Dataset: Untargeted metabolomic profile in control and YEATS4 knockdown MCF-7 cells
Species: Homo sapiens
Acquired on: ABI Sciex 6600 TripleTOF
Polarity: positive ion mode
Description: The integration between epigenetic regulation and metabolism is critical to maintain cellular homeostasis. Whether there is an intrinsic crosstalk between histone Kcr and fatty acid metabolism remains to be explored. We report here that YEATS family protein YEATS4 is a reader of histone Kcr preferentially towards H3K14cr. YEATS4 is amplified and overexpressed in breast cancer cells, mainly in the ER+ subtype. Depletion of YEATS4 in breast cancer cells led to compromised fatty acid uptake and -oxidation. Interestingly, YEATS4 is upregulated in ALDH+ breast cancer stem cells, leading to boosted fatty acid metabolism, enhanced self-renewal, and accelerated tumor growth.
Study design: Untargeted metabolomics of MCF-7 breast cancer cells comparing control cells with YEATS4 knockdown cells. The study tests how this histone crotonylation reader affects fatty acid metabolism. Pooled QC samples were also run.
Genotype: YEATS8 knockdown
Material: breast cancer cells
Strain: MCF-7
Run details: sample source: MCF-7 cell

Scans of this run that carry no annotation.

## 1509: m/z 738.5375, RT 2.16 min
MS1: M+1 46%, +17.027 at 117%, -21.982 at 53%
597.511 | 100%
728.551 | 8%
311.272 | 7%
738.542 | 5%

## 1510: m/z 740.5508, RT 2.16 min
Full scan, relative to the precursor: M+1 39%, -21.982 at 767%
599.522 | 100%
597.524 | 50%
740.557 | 31%
681.469 | 9%
313.288 | 8%

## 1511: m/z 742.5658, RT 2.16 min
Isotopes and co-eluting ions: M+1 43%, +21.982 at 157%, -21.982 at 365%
742.558 | 100%
601.544 | 95%
184.078 | 75%
599.525 | 58%
740.534 | 28%
683.441 | 16%
476.333 | 11%
600.548 | 7%
681.480 | 7%
86.094 | 5%
162.965 | 5%
313.291 | 5%
559.479 | 5%
598.514 | 5%

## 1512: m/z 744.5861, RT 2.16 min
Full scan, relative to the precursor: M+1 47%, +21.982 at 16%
744.585 | 100%
184.078 | 99%
603.558 | 6%

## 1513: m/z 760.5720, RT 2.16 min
184.080 | 100%
744.585 | 8%
185.082 | 5%

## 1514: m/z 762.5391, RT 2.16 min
760.616 | 100%
184.080 | 62%
621.509 | 10%
185.084 | 9%
186.082 | 5%

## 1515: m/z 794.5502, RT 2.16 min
762.617 | 100%
184.078 | 63%
653.563 | 28%
621.509 | 28%
86.099 | 5%
185.082 | 5%
636.439 | 5%
735.483 | 5%

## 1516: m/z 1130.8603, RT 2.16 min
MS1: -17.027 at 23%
1130.859 | 100%
794.603 | 51%
235.212 | 21%
653.570 | 21%
731.862 | 21%
69.035 | 10%
80.945 | 10%
160.976 | 10%
192.805 | 10%
226.819 | 10%
278.173 | 10%
323.077 | 10%
410.179 | 10%
429.101 | 10%
429.980 | 10%
476.324 | 10%
528.674 | 10%
591.497 | 10%
595.146 | 10%
608.849 | 10%
651.535 | 10%
658.884 | 10%
693.556 | 10%
694.307 | 10%
695.685 | 10%
704.442 | 10%
730.578 | 10%
735.422 | 10%

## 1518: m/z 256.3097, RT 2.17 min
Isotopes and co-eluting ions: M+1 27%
60.083 | 100%
57.072 | 18%
67.057 | 18%
81.075 | 18%
72.068 | 9%
89.063 | 9%
155.069 | 9%
175.153 | 9%
206.812 | 9%
209.784 | 9%
170.077 | 8%
171.911 | 8%
179.013 | 8%
179.216 | 8%
179.979 | 8%
181.184 | 8%
182.019 | 8%
183.023 | 8%
184.221 | 8%
184.870 | 8%
185.836 | 8%
185.978 | 8%
186.084 | 8%
191.154 | 8%
191.811 | 8%
192.903 | 8%
193.090 | 8%
195.814 | 8%

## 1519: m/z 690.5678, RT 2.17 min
184.078 | 100%
549.508 | 33%

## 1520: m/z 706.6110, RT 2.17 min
184.080 | 100%
185.084 | 7%

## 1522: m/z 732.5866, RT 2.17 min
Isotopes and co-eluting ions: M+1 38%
184.080 | 100%
732.585 | 85%

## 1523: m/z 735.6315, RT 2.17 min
732.585 | 100%
184.082 | 54%
185.082 | 5%

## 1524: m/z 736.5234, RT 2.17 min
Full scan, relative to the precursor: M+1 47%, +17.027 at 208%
595.496 | 100%
184.080 | 45%
185.084 | 17%
186.086 | 16%
311.272 | 6%
187.086 | 5%

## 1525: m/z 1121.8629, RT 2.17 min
595.499 | 100%
736.608 | 86%
1121.861 | 37%
754.551 | 19%
184.072 | 14%
756.579 | 14%
682.471 | 9%
732.597 | 9%
755.567 | 9%
757.569 | 9%
809.881 | 9%
1079.190 | 9%
266.038 | 5%
288.769 | 5%
300.779 | 5%
303.741 | 5%
311.269 | 5%
343.013 | 5%
354.659 | 5%
358.438 | 5%
367.302 | 5%
382.389 | 5%
391.147 | 5%
395.017 | 5%
416.869 | 5%
417.799 | 5%
584.949 | 5%
587.209 | 5%

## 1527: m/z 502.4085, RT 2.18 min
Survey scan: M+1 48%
502.412 | 100%
85.030 | 36%
227.063 | 27%
313.291 | 27%
93.070 | 18%
147.118 | 18%
222.204 | 18%
229.094 | 18%
46.012 | 9%
60.081 | 9%
70.067 | 9%
81.069 | 9%
88.962 | 9%
107.134 | 9%
109.103 | 9%
114.885 | 9%
129.998 | 9%
133.109 | 9%
135.119 | 9%
137.818 | 9%
144.925 | 9%
175.151 | 9%
221.869 | 9%
222.103 | 9%
222.784 | 9%
223.175 | 9%
224.841 | 9%
225.030 | 9%

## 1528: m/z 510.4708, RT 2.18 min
510.473 | 100%
85.031 | 17%
502.412 | 14%
331.352 | 7%
483.905 | 7%
45.057 | 3%
60.084 | 3%
67.059 | 3%
117.987 | 3%
181.163 | 3%
186.103 | 3%
241.152 | 3%
248.975 | 3%
262.212 | 3%
279.203 | 3%
288.709 | 3%
314.077 | 3%
325.236 | 3%
330.858 | 3%
339.270 | 3%
341.316 | 3%
346.766 | 3%
348.097 | 3%
349.365 | 3%
362.828 | 3%
371.042 | 3%
382.435 | 3%
404.975 | 3%

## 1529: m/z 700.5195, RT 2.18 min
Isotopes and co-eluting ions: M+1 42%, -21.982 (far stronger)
700.509 | 100%
184.082 | 49%
510.470 | 22%
517.441 | 18%
641.444 | 18%
146.988 | 13%
513.402 | 9%
85.032 | 4%
86.101 | 4%
92.876 | 4%
166.941 | 4%
179.854 | 4%
207.154 | 4%
217.971 | 4%
297.088 | 4%
311.269 | 4%
351.830 | 4%
453.155 | 4%
456.194 | 4%
507.303 | 4%
510.273 | 4%
517.019 | 4%
532.053 | 4%
532.948 | 4%
540.773 | 4%
541.381 | 4%
546.015 | 4%
559.476 | 4%

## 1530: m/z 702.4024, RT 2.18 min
184.080 | 100%

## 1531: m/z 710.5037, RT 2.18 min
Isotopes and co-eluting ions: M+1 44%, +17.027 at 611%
702.538 | 100%
184.080 | 72%
569.476 | 43%
561.512 | 8%
285.257 | 6%
185.078 | 4%
414.854 | 4%

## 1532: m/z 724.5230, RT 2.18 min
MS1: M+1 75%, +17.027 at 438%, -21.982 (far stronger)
724.517 | 100%
665.441 | 30%
184.086 | 22%
569.486 | 22%
583.489 | 22%
541.456 | 13%
710.569 | 13%
450.323 | 9%
476.324 | 9%
657.298 | 9%
667.469 | 9%
706.492 | 9%
68.016 | 4%
86.102 | 4%
164.013 | 4%
185.080 | 4%
186.089 | 4%
253.068 | 4%
277.902 | 4%
280.722 | 4%
285.247 | 4%
320.924 | 4%
361.277 | 4%
369.352 | 4%
392.803 | 4%
451.308 | 4%
452.312 | 4%
453.230 | 4%

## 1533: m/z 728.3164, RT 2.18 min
184.080 | 100%
669.471 | 18%
146.985 | 6%
587.529 | 5%
668.457 | 4%

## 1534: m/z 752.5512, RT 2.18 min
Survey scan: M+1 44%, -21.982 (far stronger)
752.553 | 100%
693.482 | 14%
728.555 | 10%
184.080 | 5%
569.476 | 4%
146.987 | 2%
86.098 | 1%
547.494 | 1%
611.533 | 1%
669.471 | 1%
587.529 | 1%
476.339 | 1%
750.245 | 1%

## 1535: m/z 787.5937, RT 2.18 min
752.553 | 100%
184.080 | 88%
693.482 | 17%
185.084 | 15%
569.479 | 5%

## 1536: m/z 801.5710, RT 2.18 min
787.635 | 100%
184.078 | 64%
801.579 | 64%
185.082 | 10%
673.502 | 10%
783.577 | 10%
86.100 | 5%
251.933 | 5%
270.171 | 5%
286.086 | 5%
338.280 | 5%
346.863 | 5%
356.660 | 5%
372.315 | 5%
388.148 | 5%
453.328 | 5%
522.842 | 5%
596.234 | 5%
649.388 | 5%
660.520 | 5%
662.197 | 5%
685.047 | 5%
695.738 | 5%
705.420 | 5%
727.512 | 5%
728.528 | 5%
749.514 | 5%
771.566 | 5%

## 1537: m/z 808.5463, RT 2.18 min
184.080 | 100%
262.062 | 30%
801.595 | 10%
86.098 | 5%
185.080 | 5%
667.552 | 5%
749.506 | 5%
806.121 | 5%

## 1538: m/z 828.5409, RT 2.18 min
808.629 | 100%
184.078 | 42%
727.524 | 22%
730.559 | 22%
262.055 | 14%
743.501 | 14%
754.578 | 14%
810.621 | 14%
71.074 | 7%
180.851 | 7%
296.052 | 7%
296.977 | 7%
370.368 | 7%
371.161 | 7%
406.416 | 7%
476.327 | 7%
502.072 | 7%
521.760 | 7%
564.229 | 7%
574.285 | 7%
592.222 | 7%
661.549 | 7%
711.439 | 7%
744.298 | 7%
749.556 | 7%
763.437 | 7%
764.443 | 7%
768.520 | 7%

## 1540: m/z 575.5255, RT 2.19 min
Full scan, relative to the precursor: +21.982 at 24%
135.119 | 100%
81.073 | 67%
237.238 | 67%
265.273 | 67%
95.086 | 33%
149.138 | 33%
219.212 | 33%
247.256 | 33%
252.762 | 33%
323.214 | 33%
392.054 | 33%
444.148 | 33%
311.143 | 29%
365.366 | 29%
367.917 | 29%
368.391 | 29%
371.316 | 29%
373.390 | 29%
374.980 | 29%
378.346 | 29%
380.895 | 29%
382.188 | 29%
382.466 | 29%
385.757 | 29%
386.304 | 29%
387.034 | 29%
387.709 | 29%
393.123 | 29%

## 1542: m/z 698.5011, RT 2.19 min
690.536 | 100%
184.074 | 91%
549.505 | 35%
515.417 | 9%
639.432 | 9%
73.030 | 5%
89.063 | 5%
124.981 | 5%
141.007 | 5%
146.192 | 5%
185.136 | 5%
203.160 | 5%
205.136 | 5%
221.089 | 5%
272.289 | 5%
369.158 | 5%
371.952 | 5%
404.023 | 5%
412.808 | 5%
533.374 | 5%
557.414 | 5%
559.772 | 5%
564.764 | 5%
600.053 | 5%
611.933 | 5%
649.235 | 5%
681.918 | 5%
688.355 | 5%

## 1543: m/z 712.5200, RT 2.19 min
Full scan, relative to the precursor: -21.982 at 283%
571.497 | 100%
712.512 | 25%
184.074 | 13%
698.507 | 13%
285.262 | 10%
653.428 | 10%
356.114 | 6%
529.438 | 6%
626.896 | 6%
639.421 | 6%

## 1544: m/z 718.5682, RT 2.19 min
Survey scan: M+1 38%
184.080 | 100%
718.568 | 88%

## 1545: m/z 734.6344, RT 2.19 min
184.078 | 100%
718.572 | 20%
185.081 | 19%
186.084 | 7%

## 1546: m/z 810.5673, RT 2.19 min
734.592 | 100%
184.080 | 53%
262.063 | 13%
185.083 | 8%
186.084 | 4%

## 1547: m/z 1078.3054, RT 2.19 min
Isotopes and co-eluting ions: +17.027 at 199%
726.532 | 100%
1078.309 | 53%
810.638 | 53%
727.540 | 25%
156.954 | 17%
466.329 | 17%
704.555 | 17%
728.537 | 17%
752.561 | 17%
163.952 | 8%
184.078 | 8%
192.893 | 8%
194.883 | 8%
198.831 | 8%
222.984 | 8%
253.806 | 8%
342.785 | 8%
378.871 | 8%
385.018 | 8%
388.210 | 8%
398.764 | 8%
466.964 | 8%
474.125 | 8%
485.413 | 8%
493.184 | 8%
513.374 | 8%
514.046 | 8%
520.426 | 8%

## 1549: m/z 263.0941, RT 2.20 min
86.010 | 100%
174.043 | 98%
132.020 | 69%
100.024 | 14%
130.072 | 14%
158.090 | 14%
173.032 | 14%
118.068 | 10%
144.086 | 10%
176.054 | 10%
86.995 | 7%
88.039 | 7%
115.057 | 7%
117.063 | 7%
159.094 | 7%

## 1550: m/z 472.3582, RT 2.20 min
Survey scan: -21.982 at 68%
472.361 | 100%
85.031 | 80%
86.008 | 40%
158.090 | 40%
174.046 | 40%
60.081 | 20%
67.055 | 20%
83.085 | 20%
91.057 | 20%
93.070 | 20%
121.105 | 20%
132.089 | 20%
133.083 | 20%
144.106 | 20%
193.106 | 20%
194.795 | 20%
201.059 | 20%
230.068 | 20%
230.253 | 20%
279.981 | 20%
284.697 | 20%
310.056 | 20%
344.084 | 20%
386.981 | 20%
393.140 | 20%
415.459 | 20%
421.251 | 20%
291.208 | 17%

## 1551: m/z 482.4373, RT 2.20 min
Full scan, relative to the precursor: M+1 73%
482.442 | 100%
85.032 | 35%
133.097 | 18%
144.108 | 18%
423.359 | 18%
60.086 | 9%
137.142 | 9%
157.046 | 9%
163.148 | 9%
195.180 | 9%
203.002 | 9%
214.887 | 9%
215.147 | 9%
223.085 | 9%
283.210 | 9%
303.807 | 9%
310.321 | 9%
325.239 | 9%
343.071 | 9%
378.158 | 9%
472.355 | 9%
274.101 | 8%
276.229 | 8%
278.190 | 8%
281.986 | 8%
283.989 | 8%
320.310 | 8%
321.892 | 8%

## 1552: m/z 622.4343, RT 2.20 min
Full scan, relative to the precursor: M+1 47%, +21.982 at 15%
184.078 | 100%
622.442 | 47%
92.922 | 4%
125.006 | 4%
406.312 | 4%
482.451 | 4%

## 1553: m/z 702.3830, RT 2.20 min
184.078 | 100%
561.509 | 6%

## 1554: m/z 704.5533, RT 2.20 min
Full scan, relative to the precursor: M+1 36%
184.080 | 100%
704.552 | 57%

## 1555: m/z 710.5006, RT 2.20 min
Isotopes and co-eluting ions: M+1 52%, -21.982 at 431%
704.552 | 100%
184.080 | 65%

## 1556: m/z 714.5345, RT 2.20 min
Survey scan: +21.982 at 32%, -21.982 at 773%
573.508 | 100%
714.536 | 49%
655.459 | 7%
531.454 | 4%
184.082 | 4%

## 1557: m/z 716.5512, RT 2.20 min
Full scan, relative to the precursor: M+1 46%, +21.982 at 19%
575.526 | 100%
184.078 | 7%
716.554 | 7%

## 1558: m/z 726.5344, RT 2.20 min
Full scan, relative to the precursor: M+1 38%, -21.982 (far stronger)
726.535 | 100%
575.529 | 18%
667.466 | 15%
543.467 | 4%
146.985 | 3%
86.098 | 3%
521.474 | 1%
716.543 | 1%
184.080 | 1%

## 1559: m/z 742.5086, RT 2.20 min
726.535 | 100%
601.545 | 38%
683.435 | 27%
667.466 | 18%
162.958 | 8%
543.451 | 7%

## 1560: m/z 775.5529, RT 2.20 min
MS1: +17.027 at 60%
742.521 | 100%
184.076 | 45%
683.427 | 32%
601.541 | 29%
185.086 | 9%
342.259 | 6%
371.917 | 6%
731.556 | 6%
757.601 | 6%

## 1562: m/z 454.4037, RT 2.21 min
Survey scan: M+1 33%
85.030 | 100%
224.249 | 41%
241.155 | 41%
269.179 | 27%
60.083 | 14%
89.956 | 14%
125.054 | 14%
133.085 | 14%
144.111 | 14%
157.148 | 14%
188.133 | 14%
223.782 | 14%
223.944 | 14%
224.744 | 14%
225.056 | 14%
225.181 | 14%
225.856 | 14%
226.107 | 14%
226.900 | 14%
227.220 | 14%
228.225 | 14%
282.251 | 14%
293.303 | 14%
373.983 | 14%
395.348 | 14%
404.784 | 14%
436.237 | 14%
448.364 | 14%

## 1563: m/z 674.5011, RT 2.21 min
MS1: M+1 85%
184.075 | 100%
674.507 | 39%
454.404 | 27%
533.495 | 11%
89.061 | 5%
118.973 | 5%
188.967 | 5%
198.140 | 5%
333.410 | 5%
362.208 | 5%
385.269 | 5%
395.325 | 5%
463.875 | 5%
491.379 | 5%
615.359 | 5%
627.586 | 5%
657.526 | 5%
451.503 | 5%
453.353 | 5%
455.220 | 5%
456.993 | 5%
459.355 | 5%
464.796 | 5%
466.703 | 5%
467.049 | 5%
470.686 | 5%
471.015 | 5%
480.817 | 5%

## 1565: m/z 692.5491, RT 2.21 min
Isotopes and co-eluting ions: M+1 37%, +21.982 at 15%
184.080 | 100%
692.551 | 53%

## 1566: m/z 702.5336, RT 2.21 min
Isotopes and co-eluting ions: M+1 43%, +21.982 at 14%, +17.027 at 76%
184.080 | 100%
702.536 | 43%
692.555 | 27%
561.516 | 9%

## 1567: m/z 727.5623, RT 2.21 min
702.536 | 100%
668.451 | 81%
184.080 | 57%
561.516 | 33%
544.464 | 24%
146.987 | 23%
86.100 | 12%
725.279 | 9%
667.474 | 7%
87.100 | 6%
521.469 | 6%
522.477 | 6%
543.458 | 6%
643.458 | 6%
700.526 | 6%
